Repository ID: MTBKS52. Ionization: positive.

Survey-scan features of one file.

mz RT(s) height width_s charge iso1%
169.987 706 5.1e0 5 - -
337.277 706 1.6e1 4 - -
336.280 707 1.1e1 5 - -
102.136 707 6.8e0 5 - -
102.102 708 1.2e1 4 - -
101.014 708 7.1e0 12 - -
110.525 708 7.1e0 7 - -
143.965 709 3.6e1 4 - -
117.971 709 9.9e0 4 - -
471.248 709 7.1e0 4 - -
158.015 710 7.5e0 4 - -
522.292 710 3.3e1 9 - -
313.928 710 1.2e1 3 - -
115.967 711 2.2e1 5 - -
113.021 711 1.7e1 3 - -
572.454 711 9.1e0 8 - -
102.034 711 5.1e0 4 - -
126.979 712 5.1e0 4 - -
100.965 712 4.1e0 3 - -
142.959 712 4.1e0 4 - -
100.016 712 1.2e1 3 - -
598.317 712 5.8e0 3 - -
139.993 713 4.4e1 24 - -
101.513 713 1.0e1 4 - -
124.968 713 6.1e0 4 - -
155.005 713 2.4e1 3 - -
468.396 714 1.5e1 4 - -
142.970 714 1.3e1 4 - -
108.965 714 6.1e0 3 - -
109.026 714 4.1e0 5 - -
140.962 714 1.0e1 5 - -
484.398 715 3.9e1 9 - -
528.426 715 2.1e1 4 - -
125.977 715 1.0e1 6 - -
182.185 715 4.1e0 4 - -
113.018 715 1.9e1 7 - -
433.251 715 1.3e1 5 - -
455.386 715 8.1e0 3 - -
146.990 715 6.1e0 5 - -
459.338 716 7.1e0 4 - -
100.956 716 4.1e0 5 - -
440.373 716 3.9e1 10 - -
291.263 716 2.5e1 9 - -
423.343 716 1.9e1 3 - -
201.017 716 1.7e1 7 - -
396.349 717 4.0e1 4 - -
424.387 717 1.5e1 4 - -
114.020 717 8.1e0 3 - -
244.902 717 5.1e0 3 - -
110.521 717 5.1e0 4 - -
379.321 717 4.1e1 7 - -
182.982 718 3.6e1 7 - -
366.336 718 3.4e1 4 - -
396.341 718 3.1e1 9 - -
579.300 718 2.1e1 6 - -
141.001 718 2.0e1 7 - -
423.353 718 1.8e1 5 - -
149.960 718 7.1e0 7 - -
172.003 718 4.1e0 6 - -
503.357 719 6.1e0 6 - -
165.992 719 1.2e1 5 - -
446.340 719 1.0e1 4 - -
284.926 719 6.1e0 6 - -
485.390 720 1.1e1 5 - -
446.332 720 9.1e0 5 - -
102.097 720 1.2e1 3 - -
468.398 720 1.1e1 4 - -
107.070 720 7.1e0 3 - -
338.350 720 5.1e0 6 - -
184.993 721 3.6e1 10 - -
101.073 721 1.2e1 6 - -
111.986 721 9.4e0 5 - -
101.510 721 7.2e0 19 - -
108.967 721 7.1e0 4 - -
619.315 721 6.1e0 3 - -
522.305 721 7.1e0 4 - -
101.969 721 6.1e0 4 - -
213.898 721 4.1e0 4 - -
128.955 722 1.5e1 8 - -
178.996 722 6.1e0 6 - -
112.970 722 1.0e1 5 - -
467.373 722 6.1e0 4 - -
261.237 722 5.1e0 6 - -
111.526 723 3.2e1 18 - -
424.377 723 1.8e1 3 - -
436.290 723 6.1e0 3 - -
292.263 723 4.1e0 4 - -
241.892 724 2.4e1 6 - -
415.312 724 2.3e1 4 - -
142.993 724 1.7e1 3 - -
110.523 725 4.1e0 5 - -
201.017 725 1.6e1 2 - -
423.344 725 1.0e1 3 - -
113.020 726 2.3e1 9 - -
143.968 726 3.3e1 38 - -
502.417 726 6.1e0 3 - -
454.385 727 2.7e1 3 - -
277.192 727 1.6e1 6 - -
322.304 727 1.0e1 3 - -
155.003 727 2.5e1 6 - -
424.384 728 2.1e1 6 - -
108.966 728 6.1e0 6 - -
107.072 728 4.7e0 3 - -
528.421 728 1.3e1 3 - -
102.138 729 8.1e0 5 - -
184.990 730 3.9e1 3 - -
158.966 730 3.3e1 2 - -
352.313 730 9.1e0 4 - -
489.360 730 9.1e0 4 - -
107.078 730 5.1e0 5 - -
357.271 730 3.5e1 6 - -
380.342 730 2.4e1 4 - -
141.000 730 2.4e1 9 - -
313.246 730 2.1e1 5 - -
124.968 730 8.1e0 5 - -
493.320 730 5.1e0 4 - -
143.965 731 3.8e1 9 - -
100.016 731 1.6e1 14 - -
143.001 731 1.0e1 4 - -
440.370 731 3.2e1 4 - -
379.323 731 2.1e1 4 - -
137.967 731 9.1e0 8 - -
261.244 731 5.1e0 3 - -
459.335 732 7.9e0 4 - -
128.960 732 1.3e1 3 - -
113.969 733 3.8e1 43 - -
117.962 733 1.0e1 4 - -
101.011 733 6.1e0 5 - -
270.899 733 4.1e0 5 - -
102.511 733 5.7e0 8 - -
243.893 734 1.5e1 5 - -
124.963 734 5.1e0 5 - -
335.269 734 2.5e1 6 - -
410.357 734 1.3e1 4 - -
171.152 734 4.1e0 3 - -
158.013 735 8.1e0 5 - -
455.394 735 9.1e0 2 - -
110.521 736 6.1e0 8 - -
102.038 736 5.1e0 4 - -
109.526 736 5.1e0 8 - -
130.973 736 1.2e1 19 - -
305.284 737 6.1e0 3 - -
241.895 738 2.5e1 4 - -
522.362 738 3.3e1 4 - -
112.523 738 2.3e1 20 - -
130.010 738 6.1e0 2 - -
114.022 739 6.1e0 5 - -
165.995 739 1.5e1 3 - -
158.008 739 9.1e0 10 - -
113.022 740 2.7e1 13 - -
178.996 740 1.1e1 3 - -
158.971 740 3.1e1 11 - -
112.969 741 7.1e0 4 - -
125.971 742 8.1e0 6 - -
126.978 742 7.7e0 5 - -
182.204 743 6.1e0 5 - -
109.526 743 4.1e0 4 - -
186.983 744 3.0e1 4 - -
371.294 744 8.1e0 5 - -
101.016 744 7.6e0 5 - -
100.956 744 4.1e0 5 - -
143.965 745 3.2e1 4 - -
523.374 745 2.9e1 7 - -
114.025 745 9.1e0 6 - -
140.955 745 1.3e1 4 - -
145.958 746 1.2e1 4 - -
156.998 746 1.1e1 5 - -
101.511 746 9.1e0 13 - -
124.968 746 1.0e1 5 - -
205.205 746 4.1e0 3 - -
101.074 747 1.6e1 5 - -
279.166 747 9.1e0 5 - -
215.897 747 6.1e0 4 - -
165.994 748 1.6e1 4 - -
130.978 748 1.0e1 3 - -
336.282 748 5.1e0 4 - -
158.972 748 2.6e1 5 - -
100.017 748 2.0e1 16 - -
480.330 748 9.1e0 7 - -
114.018 748 8.1e0 6 - -
110.523 748 7.1e0 7 - -
130.013 748 7.1e0 4 - -
126.973 748 4.1e0 5 - -
205.089 748 4.1e0 5 - -
109.025 750 4.1e0 3 - -
149.028 750 2.2e1 6 - -
112.115 750 4.1e0 6 - -
512.441 751 1.4e1 3 - -
128.958 751 1.7e1 5 - -
101.012 751 7.1e0 5 - -
114.015 751 4.1e0 4 - -
183.988 752 7.1e0 7 - -
469.424 752 4.1e0 2 - -
108.519 753 4.1e0 4 - -
144.990 753 8.1e0 7 - -
102.133 754 7.1e0 4 - -
111.983 754 9.1e0 3 - -
243.893 755 1.6e1 6 - -
125.971 755 1.1e1 13 - -
137.969 755 1.1e1 2 - -
101.015 755 9.1e0 6 - -
241.896 755 2.3e1 7 - -
165.996 755 1.8e1 5 - -
114.020 755 8.1e0 2 - -
101.514 756 1.1e1 5 - -
114.976 756 8.4e0 6 - -
102.095 757 1.5e1 4 - -
142.999 757 1.4e1 6 - -
239.895 757 4.1e0 6 - -
184.992 758 4.3e1 4 - -
110.024 758 2.7e1 6 - -
165.988 758 1.8e1 4 - -
512.422 758 1.5e1 3 - -
149.999 758 8.1e0 5 - -
223.994 759 2.7e1 8 - -
126.970 759 8.1e0 4 - -
117.966 759 1.0e1 5 - -
224.991 759 4.8e0 6 - -
101.074 760 1.3e1 4 - -
169.989 760 8.1e0 2 - -
108.974 760 7.1e0 3 - -
112.966 760 6.7e0 2 - -
154.972 761 1.5e1 5 - -
149.955 761 7.1e0 6 - -
482.419 761 5.1e0 3 - -
531.283 762 8.1e0 6 - -
108.021 762 5.1e0 4 - -
113.969 762 3.4e1 13 - -
100.018 762 1.5e1 12 - -
144.987 762 1.5e1 4 - -
313.914 762 1.1e1 5 - -
156.996 762 1.1e1 4 - -
101.012 762 8.1e0 3 - -
158.000 762 6.1e0 4 - -
159.972 762 5.1e0 3 - -
223.997 763 1.8e1 3 - -
473.350 763 1.8e1 4 - -
101.511 763 1.1e1 11 - -
141.002 764 3.3e1 12 - -
102.509 764 4.1e0 4 - -
149.036 764 1.7e1 6 - -
109.027 764 4.1e0 5 - -
101.076 765 1.2e1 4 - -
102.127 765 7.1e0 3 - -
140.972 765 1.6e1 6 - -
117.965 765 1.3e1 11 - -
137.968 765 1.2e1 4 - -
101.016 765 8.1e0 4 - -
429.336 766 2.0e1 16 - -
165.992 766 2.0e1 9 - -
473.362 766 1.7e1 6 - -
184.994 766 4.4e1 7 - -
159.976 766 9.1e0 5 - -
101.012 766 4.1e0 3 - -
491.284 767 1.0e1 3 - -
438.404 767 9.1e0 7 - -
113.518 768 4.1e0 6 - -
102.098 769 1.1e1 3 - -
130.972 769 8.1e0 7 - -
223.999 769 2.5e1 4 - -
241.897 770 2.5e1 6 - -
293.886 770 4.1e0 6 - -
101.016 772 9.1e0 4 - -
111.920 772 4.1e0 4 - -
243.895 773 2.7e1 10 - -
102.095 773 1.3e1 5 - -
102.137 773 7.1e0 5 - -
165.995 773 2.3e1 4 - -
128.955 774 1.4e1 8 - -
114.021 774 1.1e1 6 - -
156.996 774 1.0e1 5 - -
247.888 774 4.1e0 3 - -
130.968 775 7.1e0 4 - -
143.969 776 4.3e1 3 - -
125.976 776 1.2e1 4 - -
108.024 776 8.1e0 6 - -
115.971 776 2.8e1 29 - -
113.019 776 2.7e1 30 - -
145.962 776 2.0e1 3 - -
138.983 776 1.6e1 5 - -
100.016 776 1.6e1 7 - -
154.981 778 1.8e1 3 - -
158.968 779 2.1e1 4 - -
101.074 779 1.6e1 10 - -
242.888 779 8.1e0 3 - -
241.898 780 2.6e1 10 - -
102.508 780 4.1e0 5 - -
140.961 780 1.1e1 4 - -
108.972 780 4.1e0 6 - -
188.985 781 4.1e0 6 - -
337.289 781 3.7e1 3 - -
284.921 782 1.3e1 5 - -
101.014 782 1.2e1 5 - -
100.966 782 1.1e1 3 - -
223.996 783 2.5e1 4 - -
531.423 783 1.3e1 5 - -
111.984 783 8.9e0 4 - -
126.977 783 8.1e0 7 - -
468.402 783 6.1e0 5 - -
101.969 784 4.6e0 4 - -
217.905 784 4.1e0 3 - -
110.980 784 7.8e0 10 - -
140.964 785 1.8e1 3 - -
156.996 785 1.4e1 9 - -
128.964 785 1.2e1 4 - -
110.523 785 6.1e0 6 - -
165.994 785 2.5e1 5 - -
102.510 785 6.1e0 4 - -
215.897 785 5.4e0 3 - -
247.884 785 5.1e0 3 - -
284.925 786 1.5e1 5 - -
131.535 786 4.1e0 4 - -
121.133 786 4.2e0 4 - -
145.965 787 1.9e1 6 - -
124.969 787 8.1e0 2 - -
102.036 787 6.1e0 7 - -
102.510 787 6.1e0 4 - -
182.204 788 5.1e0 5 - -
113.968 788 2.6e1 3 - -
100.014 788 1.6e1 8 - -
178.998 789 1.1e1 7 - -
126.969 789 5.1e0 9 - -
288.900 789 5.1e0 5 - -
141.001 789 3.6e1 12 - -
115.974 789 3.3e1 8 - -
526.444 790 1.1e1 3 - -
243.893 791 2.3e1 4 - -
435.263 791 8.1e0 3 - -
100.969 791 7.1e0 3 - -
102.032 791 4.1e0 4 - -
224.001 793 3.1e1 14 - -
159.981 793 6.5e0 4 - -
113.524 793 6.1e0 4 - -
140.471 793 5.1e0 4 - -
165.993 794 1.6e1 5 - -
112.968 794 8.1e0 5 - -
114.019 794 7.1e0 13 - -
143.000 794 1.4e1 6 - -
128.961 794 6.1e0 5 - -
337.283 795 3.4e1 8 - -
101.015 795 9.1e0 10 - -
196.004 795 7.1e0 4 - -
186.988 795 3.2e1 6 - -
125.983 795 1.1e1 4 - -
491.290 796 1.4e1 4 - -
201.013 796 9.8e0 3 - -
291.903 796 4.1e0 6 - -
241.893 797 3.0e1 8 - -
270.105 797 2.6e1 4 - -
539.202 798 4.4e1 13 - -
505.267 798 3.0e1 12 - -
541.193 798 1.9e1 11 - -
137.971 798 1.8e1 6 - -
117.966 799 1.7e1 7 - -
182.198 799 4.1e0 6 - -
483.281 799 3.5e1 17 - -
113.970 799 2.6e1 9 - -
466.287 800 2.3e1 5 - -
102.513 800 5.1e0 6 - -
302.988 800 2.6e1 8 - -
100.014 800 1.8e1 5 - -
509.301 800 1.1e1 13 - -
154.975 801 1.7e1 4 - -
182.979 801 4.3e1 5 - -
110.023 801 2.8e1 33 - -
144.990 801 1.1e1 9 - -
146.984 801 9.1e0 3 - -
270.604 801 8.1e0 4 - -
580.258 802 6.9e0 3 - -
537.203 803 2.1e1 3 - -
526.432 803 1.2e1 5 - -
141.000 803 3.4e1 7 - -
100.957 803 8.6e0 4 - -
165.998 804 2.1e1 5 - -
138.982 804 1.5e1 6 - -
156.997 804 1.2e1 6 - -
634.637 804 4.1e0 5 - -
114.023 804 9.5e0 6 - -
243.896 805 3.4e1 7 - -
125.980 805 8.1e0 4 - -
101.077 805 1.6e1 6 - -
101.509 805 7.1e0 5 - -
113.521 805 7.1e0 4 - -
111.126 806 8.1e0 3 - -
174.967 806 6.1e0 4 - -
539.209 807 3.6e1 4 - -
505.278 807 2.6e1 9 - -
113.972 807 2.2e1 7 - -
448.280 807 1.2e1 3 - -
114.019 807 9.7e0 5 - -
641.128 807 7.1e0 7 - -
115.969 807 2.9e1 11 - -
108.022 809 5.1e0 4 - -
186.985 809 3.6e1 16 - -
448.265 809 1.2e1 4 - -
256.921 809 1.0e1 5 - -
110.524 809 7.1e0 6 - -
245.881 810 1.4e1 5 - -
111.986 810 7.4e0 5 - -
102.509 810 6.1e0 9 - -
